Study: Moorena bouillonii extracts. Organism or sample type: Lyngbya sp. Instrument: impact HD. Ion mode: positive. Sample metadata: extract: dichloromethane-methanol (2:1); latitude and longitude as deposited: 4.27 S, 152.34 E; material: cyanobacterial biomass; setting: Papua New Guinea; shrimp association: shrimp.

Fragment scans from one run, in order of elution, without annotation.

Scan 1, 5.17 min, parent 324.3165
moz <- c(324.3162, 282.2673, 268.2499, 254.2333, 251.1025, 240.2168, 226.2008, 219.1956, 212.1838, 198.1672, 185.1528, 184.1503, 171.1373, 170.1331, 163.1258, 156.1160, 149.1081, 142.0988, 135.0924, 128.0815, 121.0747, 114.0644, 111.0900, 111.0528, 107.0573, 100.0468, 97.0715, 97.0345, 95.0556, 88.0813, 86.0290, 85.0705, 83.0537, 81.0381, 71.0524, 69.0365)
RelativeIntensity <- c(100, 3, 4, 9, 3, 5, 7, 2, 9, 11, 2, 16, 2, 23, 2, 19, 3, 7, 3, 2, 3, 6, 2, 3, 3, 4, 6, 4, 3, 15, 3, 2, 7, 2, 5, 3)

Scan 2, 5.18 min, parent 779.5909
moz <- c(523.3744, 345.1974, 319.1803, 293.1634, 279.2195, 267.1459, 261.1358, 253.2010, 247.1902, 241.1286, 235.1179, 227.1845, 209.1000, 203.0876, 195.1552, 183.0822, 177.0704, 175.0914, 169.0800, 158.0671, 157.0640, 155.0846, 153.0691, 151.0530, 149.0735, 144.1227, 143.1193, 143.0613, 131.0606, 127.0498, 125.0339, 123.0542, 111.0895, 101.0308, 75.0113, 69.0366)
RelativeIntensity <- c(5, 5, 5, 9, 6, 8, 4, 5, 4, 11, 7, 3, 8, 3, 3, 16, 4, 3, 5, 10, 100, 7, 3, 6, 5, 10, 83, 3, 3, 6, 25, 6, 23, 10, 3, 3)

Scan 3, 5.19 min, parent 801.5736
moz <- c(801.5734)
RelativeIntensity <- c(100)

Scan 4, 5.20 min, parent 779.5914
moz <- c(523.3779, 345.1963, 319.1801, 305.2366, 293.1627, 279.2196, 267.1461, 261.1345, 253.2019, 247.1912, 241.1280, 235.1180, 227.1851, 209.1005, 203.0887, 195.1564, 183.0819, 181.1026, 177.0704, 175.0909, 169.0809, 158.0679, 157.0640, 155.0843, 151.0523, 149.0742, 144.1228, 143.1195, 143.0618, 127.0495, 125.0340, 123.0546, 111.0895, 101.0311, 75.0120, 69.0364)
RelativeIntensity <- c(4, 4, 5, 3, 10, 6, 8, 4, 5, 4, 11, 5, 3, 9, 5, 4, 17, 3, 3, 3, 5, 11, 100, 6, 6, 5, 8, 80, 3, 4, 27, 7, 25, 11, 3, 3)

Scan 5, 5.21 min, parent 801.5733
moz <- c(801.5729)
RelativeIntensity <- c(100)

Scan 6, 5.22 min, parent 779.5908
moz <- c(523.3759, 345.1959, 319.1801, 305.2356, 293.1626, 279.2183, 267.1457, 261.1352, 253.2013, 247.1914, 241.1288, 235.1178, 227.1826, 221.1743, 209.1006, 203.0895, 195.1556, 183.0816, 175.0908, 169.1376, 169.0807, 158.0670, 157.0639, 155.0839, 153.0683, 151.0520, 149.0731, 144.1235, 143.1195, 143.0625, 131.0602, 127.0500, 125.0340, 123.0548, 111.0895, 101.0310)
RelativeIntensity <- c(5, 3, 4, 3, 9, 6, 7, 5, 6, 3, 12, 6, 3, 4, 9, 5, 4, 16, 3, 3, 4, 9, 100, 5, 4, 5, 4, 8, 79, 4, 3, 4, 24, 6, 24, 12)

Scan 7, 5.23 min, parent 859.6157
moz <- c(859.6156, 802.5778, 801.5721)
RelativeIntensity <- c(100, 1, 3)

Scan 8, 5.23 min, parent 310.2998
moz <- c(310.3014, 308.2847, 293.2723, 275.2597, 268.2863, 243.2386, 242.2330, 240.2154, 238.2020, 191.1608, 177.1440, 163.1258, 154.1020, 153.1063, 149.1098, 139.0888, 135.0929, 128.0829, 125.0705, 123.0913, 121.0748, 114.0641, 111.0888, 111.0518, 109.0740, 107.0573, 102.0619, 100.0469, 97.0719, 97.0356, 95.0559, 93.0395, 85.0698, 83.0541, 81.0374, 69.0353)
RelativeIntensity <- c(47, 65, 9, 13, 6, 6, 100, 12, 16, 6, 7, 10, 6, 6, 16, 8, 19, 14, 8, 11, 20, 20, 11, 15, 18, 16, 7, 22, 26, 18, 26, 15, 6, 33, 16, 16)

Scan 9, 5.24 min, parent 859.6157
moz <- c(859.6159, 802.5761, 801.5719)
RelativeIntensity <- c(100, 1, 1)

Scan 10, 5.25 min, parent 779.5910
moz <- c(761.4863, 693.4228, 555.4038, 541.2978, 523.3727, 469.2713, 345.1983, 293.1624, 279.2195, 267.1462, 261.1354, 253.2034, 241.1293, 235.1172, 209.1004, 203.0886, 183.0824, 181.1016, 177.0708, 169.0802, 158.0682, 157.0640, 155.0831, 151.0521, 149.0728, 147.0579, 144.1229, 143.1194, 143.0614, 127.0500, 125.0334, 123.0548, 111.0893, 101.0308, 97.0355, 69.0367)
RelativeIntensity <- c(5, 3, 3, 4, 4, 4, 4, 9, 5, 5, 4, 6, 7, 5, 6, 4, 14, 3, 4, 3, 10, 100, 3, 4, 4, 3, 9, 76, 3, 4, 23, 6, 17, 13, 3, 4)

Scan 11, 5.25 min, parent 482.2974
moz <- c(447.3224, 446.3190, 400.2914, 366.3200, 365.3165, 364.3132)
RelativeIntensity <- c(4, 14, 4, 3, 25, 100)

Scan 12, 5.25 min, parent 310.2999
moz <- c(310.2987, 308.2824, 293.2722, 275.2603, 268.2866, 243.2349, 242.2330, 238.2026, 177.1448, 163.1266, 158.1332, 149.1091, 142.0975, 139.0887, 137.1087, 135.0921, 128.0814, 125.0690, 121.0744, 116.0796, 114.0649, 111.0882, 111.0532, 109.0738, 107.0572, 102.0617, 100.0475, 97.0720, 97.0356, 95.0557, 93.0393, 88.0446, 86.0302, 83.0535, 81.0376, 69.0361)
RelativeIntensity <- c(10, 27, 4, 4, 6, 10, 100, 6, 3, 5, 3, 7, 4, 7, 3, 8, 4, 6, 7, 3, 3, 3, 7, 5, 6, 4, 7, 10, 6, 7, 4, 5, 5, 12, 6, 5)

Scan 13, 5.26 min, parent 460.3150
moz <- c(460.3132, 428.2881, 424.3372, 402.2902, 401.2938, 400.2906, 393.3141, 392.3094, 366.3195, 365.3173, 364.3132, 350.2995, 162.0908, 144.0783, 102.0624)
RelativeIntensity <- c(2, 4, 2, 5, 3, 12, 11, 40, 3, 23, 100, 2, 8, 4, 3)

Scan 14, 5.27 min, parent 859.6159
moz <- c(859.6154)
RelativeIntensity <- c(100)

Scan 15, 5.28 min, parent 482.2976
moz <- c(447.3237, 446.3194, 366.3184, 365.3167, 364.3134)
RelativeIntensity <- c(4, 16, 2, 24, 100)

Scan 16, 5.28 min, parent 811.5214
moz <- c(811.5206, 794.5123, 793.5106, 739.4529, 738.4513, 737.4462, 725.4431, 696.4442, 695.4364, 682.4220, 681.4216, 667.4026, 654.3923, 653.3867, 639.3759, 637.3917, 616.3080, 598.3283, 597.3233, 584.3160, 569.2920, 528.2816, 527.2806, 525.3031, 509.2685, 496.2929, 495.2889, 454.2082, 453.2057, 441.2052, 414.2102, 413.2099, 411.1925, 315.0953, 301.0778, 243.0695)
RelativeIntensity <- c(100, 4, 11, 7, 30, 71, 3, 4, 4, 4, 10, 5, 3, 6, 4, 3, 3, 5, 17, 3, 8, 2, 7, 4, 7, 4, 15, 4, 18, 4, 3, 15, 2, 4, 2, 9)

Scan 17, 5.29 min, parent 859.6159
moz <- c(859.6158)
RelativeIntensity <- c(100)

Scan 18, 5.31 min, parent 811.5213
moz <- c(811.5207, 794.5153, 793.5092, 739.4511, 738.4503, 737.4468, 725.4479, 696.4391, 695.4362, 682.4218, 681.4202, 667.4064, 654.3936, 653.3882, 639.3723, 637.3942, 625.3590, 616.3026, 598.3289, 597.3248, 584.3160, 570.2936, 569.2917, 527.2796, 525.2970, 509.2689, 496.2926, 495.2897, 454.2087, 453.2051, 441.2055, 414.2114, 413.2086, 315.0936, 311.2469, 243.0686)
RelativeIntensity <- c(100, 6, 8, 7, 29, 66, 3, 3, 5, 4, 10, 4, 3, 7, 5, 6, 3, 3, 6, 16, 4, 5, 14, 7, 4, 8, 7, 24, 4, 14, 4, 4, 14, 4, 3, 9)

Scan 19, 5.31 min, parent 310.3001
moz <- c(310.3008, 268.2847, 243.2361, 242.2333, 172.1483, 158.1322, 149.1093, 135.0910, 123.0920, 121.0742, 109.0737, 102.0629, 100.0470, 97.0717, 97.0355, 95.0555, 93.0412, 88.0453, 83.0537, 81.0376, 69.0358)
RelativeIntensity <- c(5, 2, 8, 100, 2, 3, 3, 3, 2, 2, 3, 6, 3, 4, 2, 5, 3, 5, 4, 2, 2)

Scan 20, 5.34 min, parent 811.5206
moz <- c(811.5209, 794.5151, 793.5110, 739.4509, 738.4505, 737.4467, 710.4208, 709.4166, 697.4142, 681.4236, 667.4046, 654.3926, 653.3892, 639.3755, 638.3945, 637.3932, 625.3486, 616.3116, 597.3244, 585.3181, 584.3174, 570.2950, 569.2917, 544.2838, 527.2792, 509.2711, 497.2967, 496.2927, 495.2912, 473.3069, 454.2076, 453.2050, 413.2103, 312.2532, 311.2469, 243.0695)
RelativeIntensity <- c(100, 6, 11, 11, 36, 87, 3, 8, 2, 3, 6, 3, 8, 3, 6, 15, 3, 3, 4, 3, 10, 8, 24, 4, 4, 5, 3, 12, 45, 3, 5, 18, 3, 2, 5, 8)

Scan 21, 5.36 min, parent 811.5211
moz <- c(811.5219, 794.5148, 793.5101, 755.4928, 739.4565, 738.4500, 737.4479, 710.4173, 709.4176, 697.4170, 681.4188, 668.4068, 667.4060, 654.3903, 653.3869, 639.3900, 638.3973, 637.3936, 625.3550, 616.3024, 585.3199, 584.3159, 570.2933, 569.2916, 544.2854, 512.2916, 497.2944, 496.2940, 495.2902, 473.3073, 453.2055, 339.2057, 312.2512, 311.2470, 243.0701, 185.0220)
RelativeIntensity <- c(100, 5, 10, 4, 6, 20, 49, 9, 21, 4, 3, 3, 7, 4, 11, 2, 6, 19, 3, 3, 4, 12, 9, 30, 3, 4, 3, 14, 56, 4, 11, 4, 4, 7, 4, 3)

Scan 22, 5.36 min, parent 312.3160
moz <- c(312.3158, 310.2998, 270.2686, 257.2534, 256.2496, 243.2370, 242.2331, 172.1482, 158.1318, 144.1154, 116.0805, 102.0633, 88.0453, 74.0278)
RelativeIntensity <- c(100, 2, 1, 1, 9, 8, 46, 1, 3, 1, 1, 3, 3, 1)

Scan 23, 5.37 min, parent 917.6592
moz <- c(917.6588, 143.1198, 104.0780)
RelativeIntensity <- c(100, 1, 1)

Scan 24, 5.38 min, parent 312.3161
moz <- c(312.3154, 310.2978, 257.2527, 256.2498, 243.2372, 242.2330, 172.1493, 158.1308, 144.1144, 116.0806, 102.0623, 88.0455)
RelativeIntensity <- c(100, 1, 2, 14, 6, 42, 2, 1, 1, 1, 3, 2)

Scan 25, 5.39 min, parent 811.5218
moz <- c(811.5215, 794.5167, 793.5089, 755.4913, 738.4472, 737.4503, 711.4222, 710.4172, 709.4146, 697.4103, 681.4171, 668.4039, 667.4060, 654.3898, 653.3855, 638.4002, 637.3925, 625.3542, 616.3025, 585.3208, 584.3141, 570.2925, 569.2913, 567.3085, 544.2847, 512.2951, 511.2835, 497.2970, 496.2945, 495.2892, 473.3096, 339.2056, 321.1937, 311.2481, 243.0682, 185.0229)
RelativeIntensity <- c(100, 4, 12, 4, 3, 5, 7, 25, 74, 5, 3, 3, 7, 7, 12, 10, 21, 5, 3, 5, 12, 9, 33, 3, 3, 4, 3, 5, 25, 83, 4, 4, 2, 8, 3, 3)

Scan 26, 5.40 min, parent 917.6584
moz <- c(917.6588, 157.0638, 143.1192)
RelativeIntensity <- c(100, 1, 1)

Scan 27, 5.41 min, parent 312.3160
moz <- c(312.3151, 310.2991, 258.2562, 257.2528, 256.2494, 243.2365, 242.2337, 158.1326, 144.1134, 130.0984, 116.0803, 102.0626, 97.0725, 88.0459)
RelativeIntensity <- c(100, 2, 2, 11, 61, 3, 21, 1, 1, 2, 3, 6, 2, 3)

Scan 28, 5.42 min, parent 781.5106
moz <- c(781.5102, 764.5007, 763.5002, 709.4406, 708.4394, 707.4362, 698.4224, 695.4379, 683.4334, 667.4277, 666.4299, 665.4254, 637.3926, 624.3788, 623.3779, 610.3632, 609.3601, 595.3436, 586.2951, 581.3276, 569.3206, 568.3173, 567.3130, 554.3052, 541.2964, 527.2800, 509.2685, 496.2931, 495.2898, 487.3728, 485.2307, 413.2093, 373.1052, 315.0946, 301.0776, 185.0231)
RelativeIntensity <- c(100, 7, 14, 6, 24, 63, 3, 5, 3, 3, 6, 8, 7, 4, 9, 4, 8, 3, 3, 3, 4, 10, 33, 7, 4, 3, 3, 6, 21, 8, 3, 14, 4, 7, 7, 4)

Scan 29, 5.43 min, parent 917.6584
moz <- c(917.6577, 143.1193)
RelativeIntensity <- c(100, 1)

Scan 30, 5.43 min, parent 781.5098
moz <- c(781.5085, 764.5028, 763.4969, 709.4407, 708.4392, 707.4350, 695.4341, 666.4310, 665.4238, 638.3964, 637.3927, 623.3769, 609.3590, 586.2942, 581.3303, 569.3235, 568.3165, 567.3136, 554.3057, 541.2934, 527.2819, 511.2482, 509.2702, 496.2914, 495.2899, 487.3722, 485.2314, 457.2021, 453.2035, 413.2083, 385.1785, 373.1031, 315.0941, 311.2474, 301.0785, 185.0236)
RelativeIntensity <- c(100, 8, 17, 9, 31, 83, 6, 7, 7, 4, 7, 8, 8, 4, 3, 3, 11, 28, 6, 3, 3, 3, 4, 6, 24, 7, 3, 4, 4, 11, 5, 5, 5, 3, 8, 4)
